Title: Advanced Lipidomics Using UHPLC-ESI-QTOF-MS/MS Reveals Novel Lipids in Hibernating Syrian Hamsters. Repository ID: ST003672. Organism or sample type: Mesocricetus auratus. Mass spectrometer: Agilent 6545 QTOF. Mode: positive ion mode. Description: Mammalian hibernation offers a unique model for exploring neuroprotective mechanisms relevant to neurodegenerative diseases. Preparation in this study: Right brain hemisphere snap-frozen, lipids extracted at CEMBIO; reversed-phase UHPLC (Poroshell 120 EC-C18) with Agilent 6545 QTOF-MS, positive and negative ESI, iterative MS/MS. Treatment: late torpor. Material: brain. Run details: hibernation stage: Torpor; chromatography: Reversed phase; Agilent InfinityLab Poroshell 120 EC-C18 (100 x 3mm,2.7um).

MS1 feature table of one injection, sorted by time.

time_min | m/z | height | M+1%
15.86 | 110.084 | 9.9e2 | -
15.86 | 528.437 | 5.8e2 | -
15.86 | 547.999 | 4.7e2 | -
15.88 | 401.348 | 1.2e3 | -
15.88 | 367.033 | 8.5e2 | -
15.88 | 300.290 | 6.1e2 | -
15.88 | 565.966 | 6.1e2 | -
15.88 | 321.227 | 6.1e2 | -
15.88 | 481.400 | 4.6e2 | -
15.88 | 351.037 | 4.6e2 | -
15.89 | 241.040 | 3.0e3 | -
15.89 | 427.388 | 7.4e2 | -
15.89 | 498.401 | 6.6e2 | -
15.89 | 184.134 | 5.1e2 | -
15.89 | 168.147 | 4.6e2 | -
15.89 | 538.947 | 4.6e2 | -
15.91 | 150.127 | 5.8e2 | -
15.91 | 585.445 | 5.5e2 | -
15.91 | 703.537 | 5.4e2 | -
15.91 | 872.905 | 5.0e2 | -
15.93 | 521.336 | 6.7e2 | -
15.93 | 787.018 | 4.8e2 | -
15.94 | 345.232 | 8.7e2 | -
15.94 | 705.015 | 6.8e2 | -
15.94 | 151.122 | 6.1e2 | -
15.96 | 947.874 | 3.5e3 | 63
15.96 | 908.858 | 7.6e2 | -
15.96 | 549.971 | 6.1e2 | -
15.96 | 696.437 | 5.6e2 | -
15.96 | 911.801 | 5.2e2 | -
15.96 | 343.131 | 4.9e2 | -
15.96 | 280.997 | 4.7e2 | -
15.98 | 159.000 | 1.4e3 | -
15.98 | 226.990 | 1.2e3 | -
15.98 | 571.429 | 6.6e2 | -
15.98 | 760.578 | 5.9e2 | -
15.98 | 680.481 | 4.9e2 | -
15.99 | 885.787 | 3.4e3 | 51
15.99 | 906.849 | 1.3e3 | -
15.99 | 768.986 | 1.2e3 | -
